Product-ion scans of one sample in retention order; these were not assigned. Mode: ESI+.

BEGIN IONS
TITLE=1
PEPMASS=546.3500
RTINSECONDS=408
184.0665 26
185.0644 9
186.1030 3
526.3755 4
527.4371 62
528.3895 100
529.3826 24
END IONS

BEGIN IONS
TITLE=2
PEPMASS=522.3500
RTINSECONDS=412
104.1070 43
105.1102 14
184.0736 100
185.0773 37
186.0779 25
504.3362 15
522.3465 48
END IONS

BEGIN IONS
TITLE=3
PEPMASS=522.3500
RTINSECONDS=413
184.0785 29
185.0678 10
186.0705 6
502.5714 5
503.4197 46
504.3943 100
END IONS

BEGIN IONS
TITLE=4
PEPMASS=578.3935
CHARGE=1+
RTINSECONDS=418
157.1098 9
387.1595 6
405.2715 11
420.2159 6
421.3942 6
448.2634 16
483.2132 6
491.3796 7
502.4059 6
503.3226 6
515.4182 8
517.4952 6
518.3468 13
519.2873 9
520.3407 90
541.5835 6
542.6345 11
543.3732 33
559.4305 40
560.5575 100
561.3797 58
569.5753 42
END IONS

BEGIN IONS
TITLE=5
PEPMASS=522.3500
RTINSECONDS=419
104.1070 50
105.1103 15
184.0737 100
185.0773 40
186.0782 30
504.3369 18
522.3464 73
END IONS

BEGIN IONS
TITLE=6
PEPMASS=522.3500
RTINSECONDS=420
184.0883 15
185.0906 7
186.0973 4
486.5142 3
502.4317 3
503.4352 10
504.3848 100
505.0692 4
END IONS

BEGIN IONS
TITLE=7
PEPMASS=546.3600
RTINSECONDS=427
184.0650 100
511.3145 4
528.4024 99
529.3545 32
546.3577 13
END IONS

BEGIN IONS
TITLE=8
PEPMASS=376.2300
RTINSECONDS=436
99.0122 35
101.0595 5
109.1424 6
111.0592 6
113.1140 8
115.0433 6
125.0742 5
137.0965 4
141.0887 5
157.0388 53
169.1578 6
215.1715 5
299.2034 9
316.3099 7
317.2469 11
318.0714 4
325.0970 8
331.2498 4
341.1709 39
348.3102 4
357.3727 9
359.1779 100
END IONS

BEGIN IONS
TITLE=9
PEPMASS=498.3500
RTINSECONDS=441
104.1068 5
184.0736 100
185.0773 41
186.0781 34
480.3357 4
498.3477 9
END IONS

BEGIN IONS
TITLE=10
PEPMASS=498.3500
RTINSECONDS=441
184.0795 83
185.0426 36
186.0623 22
478.3891 5
479.3926 39
480.3648 100
481.3534 5
END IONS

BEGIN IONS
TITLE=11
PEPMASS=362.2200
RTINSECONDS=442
97.0907 14
99.1152 12
111.1379 4
113.1249 9
115.1277 13
139.1763 5
141.1405 6
153.0838 3
157.1667 13
169.2074 4
181.1429 4
215.2336 5
221.1525 4
271.1696 4
285.1922 4
287.2966 3
302.1110 6
306.2421 4
327.0526 7
343.3916 6
344.3959 34
345.1898 100
END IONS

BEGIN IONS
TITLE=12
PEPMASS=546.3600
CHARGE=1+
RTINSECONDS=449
184.0499 23
487.2782 5
511.3887 4
528.3199 100
529.3080 23
546.3612 18
END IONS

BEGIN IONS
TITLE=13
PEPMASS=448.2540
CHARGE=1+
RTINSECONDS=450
97.1212 12
99.0929 17
109.1385 9
113.1058 9
123.0611 9
157.0967 9
169.1972 14
204.1225 8
289.2705 17
290.2284 16
318.2647 21
371.1076 13
388.3161 18
389.3785 69
402.3348 10
403.3431 15
411.3611 37
412.3737 52
413.3078 26
429.4455 64
430.4180 100
431.2737 64
END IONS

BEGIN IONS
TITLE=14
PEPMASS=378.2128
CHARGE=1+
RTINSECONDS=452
97.0308 25
98.9692 37
101.0932 10
113.0980 21
115.0825 28
123.1403 16
125.1152 8
127.1294 7
139.0609 8
141.0725 18
142.1440 7
147.0702 7
157.1924 28
195.1068 6
248.2226 19
320.9113 36
322.0587 100
322.8951 11
343.3084 16
360.3271 56
361.2016 50
369.1344 8
END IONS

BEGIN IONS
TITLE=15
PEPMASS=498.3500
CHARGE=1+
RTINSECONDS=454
104.1069 42
105.1101 12
184.0735 100
185.0772 37
186.0779 22
480.3353 8
498.3461 11
END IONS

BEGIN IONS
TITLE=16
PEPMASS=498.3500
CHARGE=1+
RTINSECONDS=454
104.1202 8
105.1270 3
184.0964 26
185.0947 10
478.5379 3
479.4188 100
480.3879 53
END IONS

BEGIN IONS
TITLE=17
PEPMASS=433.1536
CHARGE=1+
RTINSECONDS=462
215.1323 9
223.0760 7
244.9872 8
271.2334 11
279.0953 24
321.0562 25
335.1458 73
377.0847 100
397.3556 5
414.4161 5
415.3371 39
416.2506 7
END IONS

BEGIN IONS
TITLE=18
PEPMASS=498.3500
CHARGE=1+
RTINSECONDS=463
104.1069 46
105.1101 13
184.0735 100
185.0772 37
186.0779 29
480.3366 10
498.3459 29
END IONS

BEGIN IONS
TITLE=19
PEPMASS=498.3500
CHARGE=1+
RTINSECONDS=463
104.0608 7
105.0974 4
184.0682 24
185.0731 10
186.0705 6
478.4333 5
479.3593 47
480.3322 100
END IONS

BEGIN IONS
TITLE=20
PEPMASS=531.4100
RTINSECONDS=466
104.1069 46
105.1102 15
184.0736 100
185.0772 37
186.0780 26
513.3956 15
531.4052 59
END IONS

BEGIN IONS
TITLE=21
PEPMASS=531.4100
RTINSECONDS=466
184.0711 27
185.0765 11
186.0587 5
511.6976 7
512.4433 78
513.4133 100
END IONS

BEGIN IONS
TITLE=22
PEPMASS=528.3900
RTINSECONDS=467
104.1069 43
184.0735 100
510.3831 13
528.3934 52
END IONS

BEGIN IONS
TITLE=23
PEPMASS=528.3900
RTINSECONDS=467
184.0740 29
510.4670 100
511.4600 9
END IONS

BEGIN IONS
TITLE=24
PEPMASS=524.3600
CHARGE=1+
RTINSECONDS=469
184.0721 29
185.0940 11
186.0727 5
504.5861 6
505.4564 56
506.4078 100
END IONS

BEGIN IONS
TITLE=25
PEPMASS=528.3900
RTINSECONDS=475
104.1070 52
184.0736 100
510.3832 18
528.3937 50
END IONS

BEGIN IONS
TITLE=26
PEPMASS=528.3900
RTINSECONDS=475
184.0560 21
510.4102 100
511.3484 7
END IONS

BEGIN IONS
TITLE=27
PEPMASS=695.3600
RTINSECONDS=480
363.3435 21
389.2660 18
391.3311 18
403.1284 15
437.2953 16
451.3588 34
505.3450 23
507.2793 25
521.2647 19
547.3637 21
565.2930 56
607.5202 23
621.4144 17
634.4896 23
635.4218 59
637.5984 21
649.4575 19
651.5596 18
676.4574 19
677.5790 88
678.6337 31
686.5504 100
END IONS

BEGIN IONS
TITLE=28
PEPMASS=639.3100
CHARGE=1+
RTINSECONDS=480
337.0232 5
338.0271 4
339.0297 4
393.0861 5
394.0905 10
395.0924 9
471.1250 3
526.1845 15
527.1869 36
582.2470 21
583.2497 100
639.3134 12
END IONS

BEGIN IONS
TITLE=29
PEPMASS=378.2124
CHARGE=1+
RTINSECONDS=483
85.0597 14
95.1287 18
99.1096 68
101.1386 22
109.1351 29
113.0480 29
115.1336 57
123.0957 31
125.0845 14
131.1718 15
137.1670 13
141.1136 30
157.0738 36
169.1552 12
191.2322 13
195.1787 23
248.1266 32
318.2730 17
343.2466 40
359.2910 14
360.2260 100
361.1450 90
END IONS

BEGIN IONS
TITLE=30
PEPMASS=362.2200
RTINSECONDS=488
95.0846 4
99.0633 23
101.0834 12
109.1239 3
111.1282 7
113.0587 14
115.1363 10
123.1510 7
137.0239 4
139.0815 4
141.0822 6
157.0955 16
181.2293 5
215.2180 3
232.2637 11
285.2073 4
302.0281 6
316.6618 3
326.0771 4
327.1993 7
344.2406 29
345.1547 100
END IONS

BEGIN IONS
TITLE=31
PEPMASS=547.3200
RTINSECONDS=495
359.3038 4
361.2522 4
399.3630 4
403.2441 5
415.1865 4
417.3365 14
433.3612 11
447.3008 6
459.3555 9
471.3147 4
473.2117 7
485.5030 4
487.2447 24
489.2504 8
501.3612 6
503.3400 8
511.3401 14
512.4192 9
528.5309 18
529.4252 100
530.3090 27
538.8293 4
END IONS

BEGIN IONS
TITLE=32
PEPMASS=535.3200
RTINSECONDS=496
363.2835 6
403.3691 6
405.3074 15
417.9333 19
419.2181 6
421.3455 9
433.3051 6
435.3277 11
447.3583 11
461.3165 7
473.3344 9
475.2664 39
475.9156 15
477.0865 34
489.4444 11
491.1158 10
499.5092 15
500.2417 8
516.6638 25
517.4075 100
518.2701 19
527.1128 8
END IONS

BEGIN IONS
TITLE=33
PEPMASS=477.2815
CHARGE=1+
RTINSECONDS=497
123.1511 3
333.2312 3
347.2466 7
363.1540 4
375.2267 3
377.3242 7
389.2890 6
403.2244 4
415.3990 6
417.2665 18
419.2707 18
421.2805 4
431.4015 8
433.3341 5
440.4994 4
441.3990 15
442.3260 5
458.5555 18
459.3657 100
460.2724 31
END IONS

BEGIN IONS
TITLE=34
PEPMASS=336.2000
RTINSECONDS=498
115.1069 4
123.1579 3
157.1557 2
164.0663 2
166.1885 2
179.1766 2
204.1369 2
205.2160 2
216.1934 2
222.2517 4
240.2292 2
248.2202 5
276.1699 5
278.2384 6
285.1275 2
290.2639 3
292.1953 2
300.2383 3
301.2985 4
318.2082 28
319.1222 12
336.1967 100
END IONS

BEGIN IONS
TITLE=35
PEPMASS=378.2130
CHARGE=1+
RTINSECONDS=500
97.1206 4
99.0767 8
101.0950 3
111.1299 4
113.1406 4
115.0589 5
123.0988 5
141.1058 5
157.0606 9
248.1357 6
318.2539 8
319.2296 100
320.2129 5
343.1526 4
360.3381 14
361.2968 12
END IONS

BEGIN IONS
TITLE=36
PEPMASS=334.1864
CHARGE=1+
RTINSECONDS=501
97.1049 27
99.0683 23
101.1104 30
109.1127 13
111.1362 15
113.1231 24
115.0261 24
123.1328 15
149.0748 10
157.1190 11
167.1257 20
169.1524 21
171.1589 32
215.1447 10
236.2543 8
257.1835 10
267.1247 13
274.1752 14
289.1187 10
299.2303 19
316.3437 77
317.2672 100
END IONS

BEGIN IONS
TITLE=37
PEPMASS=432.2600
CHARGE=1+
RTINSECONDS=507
109.0891 4
123.1348 3
209.2231 3
263.2214 3
275.1608 5
303.2944 3
321.0602 6
323.0270 5
333.2930 6
345.1813 6
373.3082 8
375.3389 8
377.1190 47
387.4633 6
389.3340 5
397.3511 13
398.4006 5
405.4741 8
414.3988 10
415.3401 100
416.3393 42
424.9380 7
END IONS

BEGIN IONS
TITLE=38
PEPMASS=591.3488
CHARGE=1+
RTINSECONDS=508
311.1686 11
339.2729 56
401.2633 7
403.3099 6
405.2627 6
432.8656 8
447.4062 6
459.3826 6
461.2572 17
477.2727 6
493.2463 8
503.3252 9
529.5200 8
531.2807 27
533.4037 15
545.4683 6
547.2715 7
555.4852 17
556.2946 9
572.7012 13
573.4808 100
574.4262 30
END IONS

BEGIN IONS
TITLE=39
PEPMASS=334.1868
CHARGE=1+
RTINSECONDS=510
97.0764 48
101.1212 30
109.1358 14
111.1496 22
113.0630 21
115.0723 15
123.0669 22
125.1028 11
149.1839 18
157.0810 36
167.2168 12
169.1502 22
171.1099 44
204.1457 12
215.1385 17
257.3065 10
260.2179 14
274.1479 17
292.2994 10
299.1735 12
316.2847 100
317.2509 87
END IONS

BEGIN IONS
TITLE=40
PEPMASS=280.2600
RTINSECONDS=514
156.1114 3
165.1903 5
170.1633 3
179.1537 3
184.2010 4
245.2234 44
262.2556 9
263.2509 100
END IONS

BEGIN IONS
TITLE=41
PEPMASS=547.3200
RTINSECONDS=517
309.3406 3
387.3253 3
389.4490 4
415.2336 8
417.3337 10
433.3586 20
443.2657 4
459.3045 8
473.2577 4
485.4816 3
487.2211 17
488.2469 4
489.3848 7
493.5539 3
501.4280 4
503.1346 7
511.3688 13
512.4443 8
528.6813 12
529.4912 100
530.3117 23
538.5415 4
END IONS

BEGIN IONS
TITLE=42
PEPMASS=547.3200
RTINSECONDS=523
97.0645 6
99.0439 4
111.0794 5
115.0752 6
123.0421 6
125.0598 5
133.0861 8
133.1022 4
146.9821 93
270.3297 4
313.7789 4
341.3065 31
342.3100 19
364.2887 4
394.3604 4
395.7516 4
433.3333 6
487.2795 100
488.2844 63
493.3985 6
511.4192 5
529.4207 16
END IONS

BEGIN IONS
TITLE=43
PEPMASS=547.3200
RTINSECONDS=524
285.2546 3
359.3406 6
399.3650 4
403.1723 4
405.3819 3
417.2350 11
433.2633 10
459.2483 7
485.3120 5
486.2708 5
487.3336 100
488.3405 57
489.2579 9
503.3593 6
511.4207 11
512.4005 6
528.6458 16
529.4579 76
530.3948 26
536.3465 3
538.2504 4
539.0359 5
END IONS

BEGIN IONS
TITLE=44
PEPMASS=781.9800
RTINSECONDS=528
216.1355 10
298.2776 16
391.8312 9
432.9490 15
499.4349 10
533.4610 43
574.5679 100
581.4707 18
582.3969 5
651.4564 4
675.1703 98
688.2292 4
699.4403 10
716.1763 29
763.5739 4
764.5405 4
END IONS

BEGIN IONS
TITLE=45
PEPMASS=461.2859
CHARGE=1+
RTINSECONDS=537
99.0734 5
155.0882 5
255.0715 4
289.1543 7
303.1586 7
307.1876 5
321.2867 3
331.3347 3
373.3307 5
387.2787 4
401.1888 9
403.2210 6
405.2102 6
407.3090 3
415.4568 4
425.3145 9
426.1956 5
433.3667 3
442.3702 5
443.3052 46
444.3115 15
461.2911 100
END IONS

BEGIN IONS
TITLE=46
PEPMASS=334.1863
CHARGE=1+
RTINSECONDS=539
101.0732 29
109.1152 12
111.1198 10
113.0893 19
115.1203 16
123.1218 18
124.9897 9
131.1100 8
141.1422 10
143.1786 9
149.1090 12
157.1004 16
167.0912 22
169.1808 24
171.2168 18
187.2131 14
204.1036 12
274.2878 19
288.2783 11
299.2423 11
316.2559 88
317.2421 100
END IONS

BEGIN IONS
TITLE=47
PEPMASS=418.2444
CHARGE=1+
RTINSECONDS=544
109.1012 3
123.0807 3
335.8325 3
360.8399 100
401.3413 8
END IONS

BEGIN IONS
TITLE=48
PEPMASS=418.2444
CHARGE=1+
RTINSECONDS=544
123.0378 7
127.1389 6
191.0779 4
235.2335 4
275.1457 7
289.3037 5
293.2943 5
305.2120 6
331.2314 11
359.2318 14
361.0389 18
361.9244 4
363.1815 14
373.3043 8
375.4018 5
377.3298 4
383.3227 11
384.3158 6
391.2781 7
400.4626 12
401.3118 100
402.3020 26
END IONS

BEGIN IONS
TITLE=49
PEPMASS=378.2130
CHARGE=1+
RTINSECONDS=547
97.1211 42
99.0160 67
101.1311 29
109.1310 15
111.1496 38
115.0726 46
123.0903 31
139.1787 12
141.1089 36
151.0831 11
155.1621 16
157.0773 57
169.1533 12
171.1769 18
231.1334 14
248.1627 18
301.0607 13
315.2499 11
318.2383 25
343.2993 20
360.2513 100
361.2277 72
END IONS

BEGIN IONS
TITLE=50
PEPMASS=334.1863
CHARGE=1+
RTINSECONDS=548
79.0570 6
97.0931 35
111.1438 11
113.0875 31
115.1225 22
123.1599 12
149.1512 19
157.1383 18
167.0772 17
169.1938 34
171.1631 29
204.1794 10
215.1444 8
225.2556 11
229.0249 6
257.2164 7
267.1349 7
274.1697 15
299.2145 19
316.2475 77
317.1530 100
317.9501 7
END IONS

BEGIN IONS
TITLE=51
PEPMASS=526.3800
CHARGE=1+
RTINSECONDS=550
184.0940 27
185.0722 8
186.0911 5
506.4845 4
507.4688 62
508.4276 100
END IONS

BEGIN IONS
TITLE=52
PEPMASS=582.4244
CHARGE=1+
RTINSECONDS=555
283.2638 18
452.3926 4
522.2044 7
523.2760 4
524.4197 30
526.2476 6
547.3867 7
563.7756 4
564.4980 19
565.4717 100
END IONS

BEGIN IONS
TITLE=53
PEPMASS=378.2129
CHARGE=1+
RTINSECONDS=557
85.0794 12
95.0478 16
99.0158 43
111.1237 20
113.0399 47
115.1506 38
123.1498 33
125.0986 13
139.1793 11
141.1550 28
155.1255 14
157.0397 42
195.2229 11
231.2182 10
248.2118 26
315.2000 10
318.1285 23
342.1750 13
343.2667 16
360.3221 100
361.2285 95
369.7416 12
END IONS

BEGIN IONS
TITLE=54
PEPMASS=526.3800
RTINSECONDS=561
184.0915 14
185.0835 7
186.0668 4
506.4708 3
507.4819 15
508.4349 100
509.3893 17
END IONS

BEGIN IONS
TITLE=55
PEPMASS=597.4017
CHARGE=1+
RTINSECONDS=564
219.1457 100
467.1776 4
524.2098 5
537.1516 5
578.8459 4
579.5122 15
580.3561 23
END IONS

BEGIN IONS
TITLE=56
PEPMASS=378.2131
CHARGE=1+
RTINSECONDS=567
85.0645 15
99.0164 52
101.0627 27
111.1427 26
113.1051 21
123.1060 33
137.1082 10
139.1481 9
141.0359 22
153.1609 11
155.0587 12
157.0981 29
159.0787 9
248.2926 24
287.1558 10
301.3599 13
318.2082 16
320.3260 15
342.3776 20
343.2764 18
360.2160 100
361.1646 65
END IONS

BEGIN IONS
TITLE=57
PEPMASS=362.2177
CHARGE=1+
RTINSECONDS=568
97.0364 10
99.0187 19
101.0411 8
111.0895 5
113.1259 11
115.1208 6
123.1637 5
157.0519 9
181.1465 6
215.1535 6
285.0850 4
302.2167 6
303.1995 5
304.1958 4
311.1879 4
321.0536 4
327.1185 7
334.3446 4
343.3586 4
344.3213 33
345.1434 77
362.2201 100
END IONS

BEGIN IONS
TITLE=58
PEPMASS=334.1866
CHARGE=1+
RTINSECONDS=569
99.1336 10
101.1377 24
111.1043 11
115.0640 22
123.1558 10
125.1096 9
131.0387 8
149.1751 11
157.0895 19
167.1321 19
169.1735 21
171.1135 19
215.1457 14
246.1822 7
257.2274 6
271.1237 6
274.3011 17
275.1098 8
299.1774 14
316.2028 59
317.2664 100
325.2789 7
END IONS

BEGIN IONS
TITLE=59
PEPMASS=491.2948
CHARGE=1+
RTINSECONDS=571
115.1383 6
123.1291 15
139.1346 8
141.1369 8
157.1297 12
319.1613 8
335.2120 6
345.3391 6
362.2458 23
371.3092 14
415.1709 9
429.3272 6
432.3788 32
434.4946 6
439.0781 6
446.4246 6
448.3667 9
456.3230 11
457.2705 21
473.5487 27
474.3707 100
475.2509 65
END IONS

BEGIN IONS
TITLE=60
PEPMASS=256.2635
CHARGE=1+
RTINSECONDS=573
84.1004 4
124.1664 3
137.0914 19
156.0948 3
167.1223 3
168.1520 5
195.1826 6
196.1688 23
197.2352 8
198.1969 4
199.1640 4
210.1816 12
215.1205 6
220.1628 11
221.1409 7
228.2329 5
238.1292 67
239.0980 100
END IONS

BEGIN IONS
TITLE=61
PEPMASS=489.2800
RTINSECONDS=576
321.2519 5
327.0515 5
343.2375 5
357.1540 5
359.2988 12
385.1692 5
389.3105 7
391.4437 5
401.2503 10
412.2194 5
417.4193 5
429.2545 16
431.2147 18
443.4584 12
444.6798 5
445.3598 11
453.3502 12
454.2586 6
470.5722 20
471.3517 100
472.2252 38
480.8239 46
END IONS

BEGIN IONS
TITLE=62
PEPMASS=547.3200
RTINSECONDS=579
98.1327 37
99.0441 67
101.0595 46
104.1066 81
107.1038 35
111.0440 38
123.0416 57
123.0809 96
133.0871 56
151.8380 38
174.8217 37
208.9465 32
249.9562 36
264.0143 37
278.9120 35
347.1096 37
379.1892 43
487.2719 88
488.1275 38
488.2846 95
528.4075 75
529.4120 100
END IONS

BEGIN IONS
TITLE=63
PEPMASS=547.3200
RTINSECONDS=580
285.2444 5
309.2743 6
357.1859 5
361.3140 5
403.3045 5
415.3102 6
417.2331 26
433.2873 6
447.3807 6
459.2457 16
473.4693 6
484.3511 5
485.4075 8
487.3146 33
489.3021 15
501.4096 9
503.3710 11
511.2721 17
512.3588 11
528.6194 27
529.4492 100
530.3635 39
END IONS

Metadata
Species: Homo sapiens
MS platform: LTQ Velos ETD
Study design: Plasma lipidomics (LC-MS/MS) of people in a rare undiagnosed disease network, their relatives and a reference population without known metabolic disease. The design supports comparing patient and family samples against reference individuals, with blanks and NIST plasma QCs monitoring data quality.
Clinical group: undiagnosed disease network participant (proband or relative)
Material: blood plasma
Method: LC-MS/MS lipidomics positive mode
Dataset: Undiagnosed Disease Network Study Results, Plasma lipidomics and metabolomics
